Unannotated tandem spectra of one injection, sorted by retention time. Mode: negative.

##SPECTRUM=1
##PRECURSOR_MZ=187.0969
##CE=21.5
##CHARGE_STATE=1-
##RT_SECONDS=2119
m/z | Intensität
59.012 | 0.02
99.924 | 0.02
112.984 | 0.01
115.920 | 0.02
116.927 | 0.02
125.096 | 0.45
126.099 | 0.04
142.897 | 0.11
143.070 | 0.02
143.898 | 0.14
158.892 | 0.17
159.893 | 0.23
169.086 | 0.02
187.097 | 1.00
//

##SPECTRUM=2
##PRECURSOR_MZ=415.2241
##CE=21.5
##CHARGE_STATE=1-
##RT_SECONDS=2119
m/z | Intensität
52.970 | 0.05
54.083 | 0.04
68.974 | 0.16
68.978 | 1.00
89.016 | 0.04
//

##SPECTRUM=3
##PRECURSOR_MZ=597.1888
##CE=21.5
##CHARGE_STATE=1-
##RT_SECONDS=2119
m/z | Intensität
68.994 | 0.03
100.932 | 0.17
112.984 | 0.11
115.919 | 0.48
158.909 | 0.02
158.974 | 1.00
416.194 | 0.02
//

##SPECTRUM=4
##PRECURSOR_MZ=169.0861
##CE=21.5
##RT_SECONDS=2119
m/z | Intensität
71.049 | 0.07
75.070 | 0.03
83.049 | 0.04
97.064 | 0.09
102.019 | 0.03
109.068 | 0.03
123.081 | 0.05
125.059 | 0.08
125.096 | 1.00
169.086 | 0.40
//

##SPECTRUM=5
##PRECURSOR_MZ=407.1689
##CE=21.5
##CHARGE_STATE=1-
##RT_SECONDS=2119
m/z | Intensität
52.901 | 0.03
68.994 | 0.07
71.028 | 0.15
105.028 | 0.03
112.984 | 1.00
115.152 | 0.03
157.003 | 0.03
197.833 | 0.03
304.814 | 0.03
//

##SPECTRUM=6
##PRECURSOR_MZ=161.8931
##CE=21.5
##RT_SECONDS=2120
m/z | Intensität
60.953 | 0.03
125.872 | 0.04
148.019 | 0.03
161.894 | 1.00
//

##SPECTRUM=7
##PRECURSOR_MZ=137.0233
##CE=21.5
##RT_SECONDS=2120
m/z | Intensität
93.033 | 1.00
93.045 | 0.16
108.020 | 0.14
137.023 | 0.93
//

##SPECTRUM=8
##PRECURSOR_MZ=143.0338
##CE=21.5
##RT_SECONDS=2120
m/z | Intensität
61.987 | 0.77
99.043 | 0.78
113.925 | 1.00
119.124 | 0.78
//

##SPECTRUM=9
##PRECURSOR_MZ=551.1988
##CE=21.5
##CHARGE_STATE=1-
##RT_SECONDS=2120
m/z | Intensität
68.994 | 0.11
112.984 | 1.00
//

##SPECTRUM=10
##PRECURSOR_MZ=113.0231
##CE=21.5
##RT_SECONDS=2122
m/z | Intensität
59.049 | 0.02
68.994 | 1.00
//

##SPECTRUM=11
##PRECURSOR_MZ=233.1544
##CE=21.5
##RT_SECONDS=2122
m/z | Intensität
112.984 | 0.08
138.999 | 0.27
145.922 | 0.02
157.884 | 0.07
158.883 | 0.03
158.892 | 0.08
159.065 | 0.03
159.893 | 0.08
188.942 | 0.06
200.866 | 0.04
200.939 | 0.26
201.864 | 0.03
201.940 | 0.28
233.153 | 1.00
//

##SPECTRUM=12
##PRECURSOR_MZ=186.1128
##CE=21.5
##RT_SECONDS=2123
m/z | Intensität
66.937 | 0.02
112.985 | 0.02
125.096 | 0.65
142.897 | 0.15
143.070 | 0.02
158.892 | 0.21
181.907 | 0.02
186.113 | 1.00
//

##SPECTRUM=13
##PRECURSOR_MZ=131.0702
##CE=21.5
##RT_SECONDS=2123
m/z | Intensität
85.064 | 0.43
87.044 | 1.00
131.070 | 0.81
//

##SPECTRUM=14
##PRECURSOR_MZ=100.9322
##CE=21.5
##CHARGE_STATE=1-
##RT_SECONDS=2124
m/z | Intensität
57.033 | 0.04
100.932 | 1.00
//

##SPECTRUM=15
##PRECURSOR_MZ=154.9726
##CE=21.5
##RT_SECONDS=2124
m/z | Intensität
58.990 | 0.09
60.986 | 0.25
68.994 | 0.18
83.049 | 0.02
101.037 | 0.02
111.044 | 0.02
111.080 | 0.03
112.984 | 1.00
154.973 | 0.03
//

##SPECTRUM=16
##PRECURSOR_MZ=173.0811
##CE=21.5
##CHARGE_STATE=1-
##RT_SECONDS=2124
m/z | Intensität
59.012 | 0.08
76.957 | 0.02
78.953 | 0.04
111.080 | 0.62
112.083 | 0.02
112.984 | 0.08
127.111 | 0.05
129.055 | 0.04
129.091 | 0.07
129.878 | 0.02
155.886 | 0.03
156.894 | 0.06
173.081 | 1.00
//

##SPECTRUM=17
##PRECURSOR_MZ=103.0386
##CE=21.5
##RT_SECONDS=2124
m/z | Intensität
57.033 | 1.00
59.049 | 0.24
70.964 | 0.32
103.039 | 0.24
//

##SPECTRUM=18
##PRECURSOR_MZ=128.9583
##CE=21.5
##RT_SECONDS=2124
m/z | Intensität
54.058 | 0.16
85.028 | 1.00
//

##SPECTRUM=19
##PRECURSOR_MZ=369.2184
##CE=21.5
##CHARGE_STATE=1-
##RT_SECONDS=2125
m/z | Intensität
112.984 | 0.10
178.087 | 0.06
215.173 | 0.05
232.987 | 0.34
233.166 | 0.59
295.182 | 1.00
302.166 | 0.05
341.937 | 0.04
//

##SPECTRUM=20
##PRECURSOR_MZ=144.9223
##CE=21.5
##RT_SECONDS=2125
m/z | Intensität
83.049 | 0.42
99.080 | 0.21
100.932 | 0.33
101.059 | 0.47
115.919 | 1.00
127.039 | 0.04
//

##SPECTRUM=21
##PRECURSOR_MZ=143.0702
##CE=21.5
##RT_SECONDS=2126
m/z | Intensität
95.881 | 0.47
99.044 | 0.69
143.070 | 1.00
//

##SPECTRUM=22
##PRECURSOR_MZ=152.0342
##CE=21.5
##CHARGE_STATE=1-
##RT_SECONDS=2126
m/z | Intensität
58.921 | 0.03
78.958 | 0.04
87.864 | 0.03
108.043 | 0.03
122.036 | 0.04
152.034 | 1.00
//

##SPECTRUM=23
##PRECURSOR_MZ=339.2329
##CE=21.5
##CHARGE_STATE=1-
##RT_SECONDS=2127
m/z | Intensität
163.111 | 0.04
339.233 | 1.00
//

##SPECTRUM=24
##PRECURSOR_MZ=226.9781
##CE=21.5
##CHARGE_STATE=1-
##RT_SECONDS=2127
m/z | Intensität
68.994 | 0.08
112.984 | 1.00
158.974 | 0.01
//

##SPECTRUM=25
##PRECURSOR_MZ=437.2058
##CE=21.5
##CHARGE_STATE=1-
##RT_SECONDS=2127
m/z | Intensität
68.994 | 0.10
112.984 | 1.00
//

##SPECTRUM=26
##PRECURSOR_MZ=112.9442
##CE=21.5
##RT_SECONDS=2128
m/z | Intensität
59.049 | 0.02
68.994 | 1.00
//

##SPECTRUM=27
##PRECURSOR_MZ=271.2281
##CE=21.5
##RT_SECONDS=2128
m/z | Intensität
68.994 | 0.05
75.896 | 0.02
101.943 | 0.02
112.984 | 0.95
131.106 | 0.02
163.004 | 0.02
208.168 | 0.02
226.272 | 0.02
226.979 | 0.02
262.983 | 0.02
271.228 | 1.00
//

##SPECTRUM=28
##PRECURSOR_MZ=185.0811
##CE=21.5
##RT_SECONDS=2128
m/z | Intensität
95.892 | 0.03
121.944 | 0.03
123.080 | 0.06
125.096 | 0.21
140.899 | 0.66
141.055 | 0.03
141.091 | 0.53
156.894 | 1.00
167.069 | 0.05
185.081 | 0.46
//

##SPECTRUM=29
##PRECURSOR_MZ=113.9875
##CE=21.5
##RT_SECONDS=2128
m/z | Intensität
57.033 | 0.04
59.049 | 0.04
68.994 | 1.00
69.998 | 0.85
113.988 | 0.16
//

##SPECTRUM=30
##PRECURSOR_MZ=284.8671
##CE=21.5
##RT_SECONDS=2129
m/z | Intensität
111.056 | 0.02
112.984 | 0.11
154.930 | 0.02
158.890 | 0.09
160.205 | 0.02
229.120 | 0.02
252.877 | 1.00
252.903 | 0.05
//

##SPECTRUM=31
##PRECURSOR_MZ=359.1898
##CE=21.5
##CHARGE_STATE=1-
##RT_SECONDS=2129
m/z | Intensität
93.999 | 0.19
112.984 | 0.59
138.877 | 0.21
233.165 | 1.00
295.182 | 0.57
334.773 | 0.26
//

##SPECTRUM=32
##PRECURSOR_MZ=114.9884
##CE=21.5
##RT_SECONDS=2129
m/z | Intensität
68.994 | 1.00
87.042 | 0.04
97.930 | 0.06
98.024 | 0.04
99.924 | 0.38
114.988 | 0.10
//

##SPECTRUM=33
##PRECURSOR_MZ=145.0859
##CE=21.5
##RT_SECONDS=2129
m/z | Intensität
71.064 | 0.29
83.049 | 0.48
99.080 | 0.29
100.932 | 0.36
101.059 | 0.43
115.919 | 1.00
116.920 | 0.09
145.086 | 0.41
//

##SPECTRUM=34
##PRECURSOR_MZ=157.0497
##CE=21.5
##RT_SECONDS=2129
m/z | Intensität
65.957 | 0.04
89.023 | 0.45
98.938 | 0.34
99.925 | 0.06
112.877 | 0.04
113.059 | 0.48
113.925 | 1.00
157.050 | 0.20
//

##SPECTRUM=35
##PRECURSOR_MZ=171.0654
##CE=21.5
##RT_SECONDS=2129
m/z | Intensität
68.994 | 0.09
74.960 | 0.30
76.956 | 0.42
102.956 | 0.10
109.064 | 0.14
111.080 | 0.11
112.984 | 0.94
127.075 | 1.00
127.111 | 0.09
171.065 | 0.40
//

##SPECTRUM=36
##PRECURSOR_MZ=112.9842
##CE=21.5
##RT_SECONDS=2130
m/z | Intensität
59.049 | 0.02
68.994 | 1.00
70.054 | 0.03
112.984 | 0.09
//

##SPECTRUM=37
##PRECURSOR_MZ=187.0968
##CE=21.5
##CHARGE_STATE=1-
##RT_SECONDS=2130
m/z | Intensität
59.012 | 0.02
99.924 | 0.03
115.919 | 0.02
116.927 | 0.01
125.096 | 0.48
126.099 | 0.03
141.127 | 0.02
142.897 | 0.13
143.070 | 0.03
143.898 | 0.14
158.892 | 0.16
159.893 | 0.22
169.085 | 0.03
187.097 | 1.00
//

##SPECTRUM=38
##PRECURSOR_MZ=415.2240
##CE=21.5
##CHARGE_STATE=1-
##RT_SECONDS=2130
m/z | Intensität
64.892 | 0.03
68.977 | 1.00
72.013 | 0.03
133.011 | 0.03
141.932 | 0.03
198.791 | 0.03
212.910 | 0.03
250.916 | 0.04
408.170 | 0.04
//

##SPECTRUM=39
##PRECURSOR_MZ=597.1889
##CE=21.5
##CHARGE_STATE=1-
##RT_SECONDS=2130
m/z | Intensität
68.994 | 0.03
91.021 | 0.02
100.932 | 0.16
112.984 | 0.13
115.919 | 0.42
158.974 | 1.00
414.401 | 0.02
//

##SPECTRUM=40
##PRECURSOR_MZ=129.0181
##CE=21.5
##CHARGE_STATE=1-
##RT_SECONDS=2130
m/z | Intensität
61.987 | 0.20
70.110 | 0.17
70.866 | 0.70
70.870 | 0.29
71.620 | 0.14
85.028 | 1.00
115.192 | 0.16
129.018 | 0.51
//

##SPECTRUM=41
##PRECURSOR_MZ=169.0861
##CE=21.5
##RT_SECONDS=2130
m/z | Intensität
71.012 | 0.04
71.049 | 0.11
83.048 | 0.05
97.065 | 0.06
101.029 | 0.04
113.040 | 0.03
123.080 | 0.03
125.059 | 0.16
125.096 | 1.00
169.086 | 0.47
//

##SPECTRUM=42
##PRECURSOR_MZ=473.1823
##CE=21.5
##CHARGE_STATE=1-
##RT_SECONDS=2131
m/z | Intensität
62.183 | 0.03
68.994 | 0.06
70.161 | 0.03
71.174 | 0.11
71.179 | 0.07
71.182 | 0.05
79.457 | 0.03
112.984 | 1.00
174.221 | 0.03
//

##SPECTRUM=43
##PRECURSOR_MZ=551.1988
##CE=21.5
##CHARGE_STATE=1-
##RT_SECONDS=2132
m/z | Intensität
68.994 | 0.11
69.415 | 0.03
112.984 | 1.00
//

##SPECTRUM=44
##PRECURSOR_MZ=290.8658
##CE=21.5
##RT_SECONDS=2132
m/z | Intensität
92.063 | 0.01
112.984 | 0.03
164.888 | 0.10
170.945 | 0.01
224.824 | 0.01
237.026 | 0.01
258.876 | 1.00
258.896 | 0.02
258.905 | 0.01
285.716 | 0.01
290.866 | 0.03
//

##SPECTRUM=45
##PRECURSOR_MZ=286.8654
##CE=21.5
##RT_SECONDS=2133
m/z | Intensität
112.984 | 0.15
160.888 | 0.07
241.282 | 0.03
248.158 | 0.03
254.875 | 1.00
286.865 | 0.05
//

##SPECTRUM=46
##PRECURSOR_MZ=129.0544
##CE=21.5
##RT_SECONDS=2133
m/z | Intensität
61.987 | 0.38
65.015 | 0.25
85.028 | 1.00
101.023 | 0.28
129.054 | 0.43
//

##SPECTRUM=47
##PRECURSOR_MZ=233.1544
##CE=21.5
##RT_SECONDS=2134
m/z | Intensität
112.984 | 0.09
138.999 | 0.23
157.884 | 0.08
158.883 | 0.03
158.892 | 0.05
159.065 | 0.04
159.893 | 0.08
176.941 | 0.02
188.942 | 0.06
200.866 | 0.04
200.939 | 0.29
201.864 | 0.04
201.940 | 0.29
233.153 | 1.00
//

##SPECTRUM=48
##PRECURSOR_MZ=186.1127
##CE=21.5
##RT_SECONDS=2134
m/z | Intensität
70.908 | 0.09
70.912 | 0.03
94.998 | 0.02
112.984 | 0.02
125.096 | 0.60
142.094 | 0.02
142.897 | 0.15
143.070 | 0.02
158.892 | 0.21
169.087 | 0.02
186.113 | 1.00
//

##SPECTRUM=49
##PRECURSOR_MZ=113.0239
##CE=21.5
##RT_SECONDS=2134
m/z | Intensität
59.049 | 0.03
68.994 | 1.00
//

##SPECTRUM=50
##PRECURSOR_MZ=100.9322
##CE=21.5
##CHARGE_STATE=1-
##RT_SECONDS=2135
m/z | Intensität
99.924 | 0.31
100.924 | 0.49
100.932 | 1.00
100.945 | 0.60
101.023 | 0.05
//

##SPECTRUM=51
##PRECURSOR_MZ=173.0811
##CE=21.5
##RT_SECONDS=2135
m/z | Intensität
59.012 | 0.05
71.100 | 0.06
71.104 | 0.03
76.958 | 0.03
78.953 | 0.04
111.044 | 0.03
111.080 | 0.58
112.984 | 0.09
127.111 | 0.05
129.054 | 0.03
129.091 | 0.06
155.886 | 0.03
156.893 | 0.04
173.081 | 1.00
//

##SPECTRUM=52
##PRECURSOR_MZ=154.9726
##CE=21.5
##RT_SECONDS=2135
m/z | Intensität
58.990 | 0.09
60.986 | 0.26
68.994 | 0.15
83.049 | 0.01
101.037 | 0.02
111.044 | 0.02
111.080 | 0.02
112.984 | 1.00
154.973 | 0.03
//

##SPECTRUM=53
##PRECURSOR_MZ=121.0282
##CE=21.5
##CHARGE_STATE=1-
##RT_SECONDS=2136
m/z | Intensität
62.066 | 0.02
70.961 | 0.05
70.966 | 0.09
94.029 | 0.04
121.028 | 1.00
//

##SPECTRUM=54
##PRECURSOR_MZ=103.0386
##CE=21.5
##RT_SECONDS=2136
m/z | Intensität
57.033 | 1.00
59.012 | 0.09
59.049 | 0.23
103.039 | 0.27
//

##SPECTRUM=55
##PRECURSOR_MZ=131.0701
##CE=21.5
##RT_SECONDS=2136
m/z | Intensität
85.064 | 0.42
87.044 | 1.00
99.924 | 0.18
113.925 | 0.33
131.070 | 0.77
//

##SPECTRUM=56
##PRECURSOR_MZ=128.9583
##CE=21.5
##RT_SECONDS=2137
m/z | Intensität
52.949 | 0.12
57.033 | 0.13
70.931 | 0.66
85.028 | 1.00
101.023 | 0.22
//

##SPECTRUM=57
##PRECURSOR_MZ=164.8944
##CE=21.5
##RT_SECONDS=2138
m/z | Intensität
71.065 | 0.07
71.069 | 0.04
73.951 | 0.03
96.958 | 0.03
119.109 | 0.03
121.028 | 0.26
121.064 | 0.05
164.895 | 1.00
//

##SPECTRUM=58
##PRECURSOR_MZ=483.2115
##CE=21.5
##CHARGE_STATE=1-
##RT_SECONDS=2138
m/z | Intensität
76.910 | 0.11
112.984 | 0.75
115.919 | 0.39
158.975 | 1.00
177.980 | 0.12
442.863 | 0.14
//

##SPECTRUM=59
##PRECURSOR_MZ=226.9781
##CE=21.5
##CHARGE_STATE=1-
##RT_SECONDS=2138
m/z | Intensität
68.994 | 0.07
112.984 | 1.00
//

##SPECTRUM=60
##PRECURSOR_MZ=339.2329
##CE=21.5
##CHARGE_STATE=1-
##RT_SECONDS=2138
m/z | Intensität
163.112 | 0.04
339.233 | 1.00
//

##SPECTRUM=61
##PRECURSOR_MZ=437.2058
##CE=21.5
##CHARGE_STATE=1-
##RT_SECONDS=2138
m/z | Intensität
68.994 | 0.08
112.984 | 1.00
//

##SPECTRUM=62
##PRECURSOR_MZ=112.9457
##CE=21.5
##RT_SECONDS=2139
m/z | Intensität
57.033 | 0.01
59.049 | 0.02
68.994 | 1.00
//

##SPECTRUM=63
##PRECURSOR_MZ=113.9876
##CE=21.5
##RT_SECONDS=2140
m/z | Intensität
53.034 | 0.01
57.033 | 0.04
59.049 | 0.07
68.994 | 1.00
69.998 | 0.94
97.930 | 0.01
113.988 | 0.19
//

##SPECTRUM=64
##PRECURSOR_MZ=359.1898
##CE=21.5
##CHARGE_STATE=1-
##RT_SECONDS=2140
m/z | Intensität
76.018 | 0.23
79.062 | 0.25
99.923 | 0.24
112.984 | 0.45
164.106 | 0.23
233.166 | 1.00
295.181 | 0.60
//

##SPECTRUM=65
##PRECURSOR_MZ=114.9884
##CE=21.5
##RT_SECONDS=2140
m/z | Intensität
59.012 | 0.04
68.994 | 1.00
71.012 | 0.06
97.930 | 0.06
99.924 | 0.28
114.988 | 0.09
//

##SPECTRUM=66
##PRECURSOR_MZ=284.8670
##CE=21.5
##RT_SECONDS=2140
m/z | Intensität
112.985 | 0.12
158.889 | 0.11
252.877 | 1.00
265.001 | 0.03
284.866 | 0.05
//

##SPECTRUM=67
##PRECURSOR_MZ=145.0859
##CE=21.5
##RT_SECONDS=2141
m/z | Intensität
69.908 | 0.33
69.913 | 0.28
81.033 | 0.06
83.049 | 0.48
99.080 | 0.33
99.924 | 0.08
100.932 | 0.41
101.059 | 0.55
101.932 | 0.06
115.919 | 1.00
116.919 | 0.13
116.927 | 0.09
128.860 | 0.06
145.086 | 0.49
//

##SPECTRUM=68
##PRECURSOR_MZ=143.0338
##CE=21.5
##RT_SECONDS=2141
m/z | Intensität
52.989 | 0.49
99.044 | 1.00
104.041 | 0.48
113.925 | 0.63
//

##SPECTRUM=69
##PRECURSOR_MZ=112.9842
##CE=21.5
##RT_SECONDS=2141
m/z | Intensität
59.049 | 0.02
68.994 | 1.00
70.055 | 0.02
112.984 | 0.09
//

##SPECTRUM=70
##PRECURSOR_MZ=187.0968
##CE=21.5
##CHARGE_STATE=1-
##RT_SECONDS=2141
m/z | Intensität
99.924 | 0.03
112.984 | 0.01
115.919 | 0.02
116.927 | 0.02
125.059 | 0.02
125.096 | 0.50
126.099 | 0.04
142.897 | 0.12
143.070 | 0.02
143.898 | 0.14
158.892 | 0.17
159.893 | 0.21
169.086 | 0.01
187.097 | 1.00
//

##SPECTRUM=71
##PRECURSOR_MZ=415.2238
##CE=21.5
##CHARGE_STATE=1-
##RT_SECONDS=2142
m/z | Intensität
60.113 | 0.03
68.978 | 1.00
74.446 | 0.04
91.460 | 0.03
97.264 | 0.06
97.269 | 0.05
131.323 | 0.03
166.901 | 0.04
167.302 | 0.03
192.265 | 0.03
282.949 | 0.04
//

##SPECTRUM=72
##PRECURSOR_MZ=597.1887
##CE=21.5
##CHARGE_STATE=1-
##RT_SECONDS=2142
m/z | Intensität
91.020 | 0.03
100.932 | 0.19
112.984 | 0.15
115.919 | 0.44
116.927 | 0.02
158.974 | 1.00
//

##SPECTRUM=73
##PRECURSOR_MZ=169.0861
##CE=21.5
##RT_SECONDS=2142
m/z | Intensität
69.033 | 0.03
71.049 | 0.08
83.049 | 0.03
97.064 | 0.08
125.059 | 0.10
125.096 | 1.00
169.086 | 0.41
//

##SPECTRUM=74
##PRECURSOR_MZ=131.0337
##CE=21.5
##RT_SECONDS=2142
m/z | Intensität
58.002 | 0.12
58.898 | 0.13
85.064 | 0.28
87.044 | 1.00
99.924 | 0.17
113.925 | 0.22
131.034 | 0.51
//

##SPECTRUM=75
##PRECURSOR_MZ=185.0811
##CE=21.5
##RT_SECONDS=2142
m/z | Intensität
100.933 | 0.03
123.080 | 0.06
125.096 | 0.19
140.899 | 0.57
141.091 | 0.47
156.894 | 1.00
185.081 | 0.38
//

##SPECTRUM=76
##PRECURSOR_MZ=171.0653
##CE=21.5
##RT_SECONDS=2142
m/z | Intensität
59.012 | 0.08
71.030 | 0.29
74.960 | 0.20
76.956 | 0.46
102.955 | 0.15
109.064 | 0.12
111.080 | 0.10
112.984 | 1.00
127.075 | 0.86
171.065 | 0.41
//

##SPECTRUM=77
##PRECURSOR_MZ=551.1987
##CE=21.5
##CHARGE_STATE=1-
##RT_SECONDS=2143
m/z | Intensität
68.994 | 0.10
112.984 | 1.00
//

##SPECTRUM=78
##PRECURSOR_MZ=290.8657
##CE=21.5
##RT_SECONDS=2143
m/z | Intensität
112.984 | 0.02
121.029 | 0.01
139.099 | 0.01
164.888 | 0.11
168.795 | 0.01
246.028 | 0.01
258.876 | 1.00
290.867 | 0.03
//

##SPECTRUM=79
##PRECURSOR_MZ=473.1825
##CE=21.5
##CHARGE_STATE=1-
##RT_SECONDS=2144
m/z | Intensität
68.994 | 0.07
70.048 | 0.34
112.984 | 1.00
115.971 | 0.03
187.235 | 0.03
291.953 | 0.03
//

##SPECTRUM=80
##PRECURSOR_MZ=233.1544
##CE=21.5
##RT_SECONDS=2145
m/z | Intensität
83.048 | 0.02
112.984 | 0.07
138.999 | 0.21
157.884 | 0.06
158.882 | 0.06
158.893 | 0.02
159.064 | 0.03
159.893 | 0.06
188.942 | 0.05
200.864 | 0.03
200.939 | 0.23
201.863 | 0.02
201.940 | 0.25
233.153 | 1.00
//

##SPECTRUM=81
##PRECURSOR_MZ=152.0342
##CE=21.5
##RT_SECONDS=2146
m/z | Intensität
78.957 | 0.06
108.044 | 0.06
109.029 | 0.05
120.896 | 0.03
152.034 | 1.00
//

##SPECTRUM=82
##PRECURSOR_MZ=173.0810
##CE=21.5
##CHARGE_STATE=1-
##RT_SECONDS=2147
m/z | Intensität
59.012 | 0.10
71.100 | 0.10
75.007 | 0.02
78.953 | 0.05
111.080 | 0.60
112.984 | 0.07
127.112 | 0.02
129.055 | 0.05
129.091 | 0.07
129.878 | 0.03
155.886 | 0.05
156.894 | 0.05
158.183 | 0.02
173.081 | 1.00
//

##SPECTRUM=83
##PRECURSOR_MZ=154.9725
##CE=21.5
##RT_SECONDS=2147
m/z | Intensität
58.990 | 0.10
60.986 | 0.24
68.994 | 0.19
83.049 | 0.01
101.037 | 0.03
111.043 | 0.01
111.080 | 0.03
112.984 | 1.00
113.987 | 0.01
154.972 | 0.03
//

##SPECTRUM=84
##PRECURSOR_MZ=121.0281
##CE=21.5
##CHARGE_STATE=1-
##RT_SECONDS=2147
m/z | Intensität
62.059 | 0.02
70.908 | 0.14
70.911 | 0.05
94.028 | 0.06
121.028 | 1.00
//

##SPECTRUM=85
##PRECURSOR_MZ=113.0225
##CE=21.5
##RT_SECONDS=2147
m/z | Intensität
59.049 | 0.02
68.994 | 1.00
//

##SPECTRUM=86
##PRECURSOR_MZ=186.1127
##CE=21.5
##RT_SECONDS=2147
m/z | Intensität
52.964 | 0.02
70.961 | 0.03
70.966 | 0.07
74.978 | 0.01
98.959 | 0.02
102.867 | 0.02
115.919 | 0.02
125.096 | 0.66
142.094 | 0.02
142.897 | 0.15
143.070 | 0.03
158.892 | 0.26
169.085 | 0.02
186.113 | 1.00
//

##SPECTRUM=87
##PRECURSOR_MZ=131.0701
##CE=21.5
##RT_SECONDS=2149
m/z | Intensität
59.012 | 0.16
69.032 | 0.13
70.980 | 0.61
85.065 | 0.41
85.878 | 0.11
87.044 | 1.00
99.924 | 0.12
113.925 | 0.26
131.070 | 0.81
//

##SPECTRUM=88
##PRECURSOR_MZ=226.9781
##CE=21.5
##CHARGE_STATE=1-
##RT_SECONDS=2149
m/z | Intensität
68.994 | 0.08
112.984 | 1.00
//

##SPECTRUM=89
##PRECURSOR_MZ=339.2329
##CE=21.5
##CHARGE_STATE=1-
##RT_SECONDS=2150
m/z | Intensität
163.111 | 0.04
339.233 | 1.00
//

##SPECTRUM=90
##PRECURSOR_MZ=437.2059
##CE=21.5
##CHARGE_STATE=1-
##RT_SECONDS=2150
m/z | Intensität
68.994 | 0.09
112.984 | 1.00
//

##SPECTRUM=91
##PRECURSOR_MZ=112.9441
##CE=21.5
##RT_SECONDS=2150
m/z | Intensität
57.033 | 0.01
59.049 | 0.02
68.994 | 1.00
//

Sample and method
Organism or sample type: Solanum lycopersicum
Instrument: Thermo Q Exactive Plus Orbitrap
Run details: extract: isopropanol/chloroform/methanol lipid extraction; material: roots; method: C30 reversed phase, negative mode; treatment: control (no waterlogging); strain: Moneymaker; chromatography: Reversed phase; Thermo Accucore C30 (150 x 2.1mm,2.6um)
Data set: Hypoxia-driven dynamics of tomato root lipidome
